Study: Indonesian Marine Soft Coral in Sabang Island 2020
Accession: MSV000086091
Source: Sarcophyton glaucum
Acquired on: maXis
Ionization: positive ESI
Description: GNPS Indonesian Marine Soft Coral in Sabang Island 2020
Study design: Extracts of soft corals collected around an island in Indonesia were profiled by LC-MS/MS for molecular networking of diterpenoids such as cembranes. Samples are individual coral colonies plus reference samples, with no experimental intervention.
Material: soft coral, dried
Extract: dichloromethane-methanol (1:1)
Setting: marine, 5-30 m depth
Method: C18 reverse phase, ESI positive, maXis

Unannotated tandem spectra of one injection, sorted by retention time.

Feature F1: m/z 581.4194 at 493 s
119.0612[56]
133.0776[86]
145.0796[60]
157.0806[87]
161.1111[49]
171.0963[56]
173.1128[53]
183.0988[49]
305.1997[79]
581.4177[100]

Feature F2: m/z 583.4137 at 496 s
119.0610[63]
121.0772[44]
143.0640[46]
145.0796[51]
157.0802[100]
171.0977[59]
173.1133[53]
183.0982[52]
197.1144[46]
209.1159[70]

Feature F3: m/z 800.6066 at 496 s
104.0811[17]
132.0783[9]
184.0549[100]
185.0580[8]
797.6266[5]
798.6354[5]
800.6065[83]

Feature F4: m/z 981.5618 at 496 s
653.3119[2]
663.4550[1]
664.4549[1]
679.3226[5]
680.3304[3]
705.3513[2]
732.3690[2]
979.5470[1]
979.6572[1]
981.5607[100]

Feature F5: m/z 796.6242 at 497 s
104.0804[5]
184.0550[100]
185.0582[6]
796.6264[6]

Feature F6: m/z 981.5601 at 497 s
184.0543[1]
341.2025[1]
653.3087[2]
663.4608[3]
664.4628[2]
679.3343[1]
731.3624[4]
732.3620[2]
819.4998[2]
981.5610[100]

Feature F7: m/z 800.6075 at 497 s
104.0804[15]
132.0786[7]
184.0545[98]
185.0585[12]
307.2160[6]
797.6229[6]
800.6063[100]

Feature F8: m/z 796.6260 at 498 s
104.0814[5]
184.0549[100]
185.0577[6]
796.6223[7]

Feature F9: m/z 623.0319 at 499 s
393.9629[14]
413.9718[9]
415.9680[10]
455.9829[12]
475.9900[15]
477.9859[25]
540.0038[74]
541.0070[9]
558.0143[24]
623.0319[100]

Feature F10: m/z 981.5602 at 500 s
184.0537[2]
645.4524[2]
647.4658[1]
653.3152[4]
663.4622[3]
731.3610[6]
732.3655[3]
820.5105[1]
979.6683[2]
981.5616[100]

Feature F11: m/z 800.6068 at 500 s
104.0806[17]
132.0781[10]
184.0550[92]
185.0591[12]
797.6269[4]
798.6302[4]
800.6068[100]

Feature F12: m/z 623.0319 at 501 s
393.9639[15]
413.9716[10]
415.9682[11]
455.9833[14]
475.9903[16]
477.9857[29]
540.0038[77]
541.0067[9]
558.0161[26]
623.0320[100]
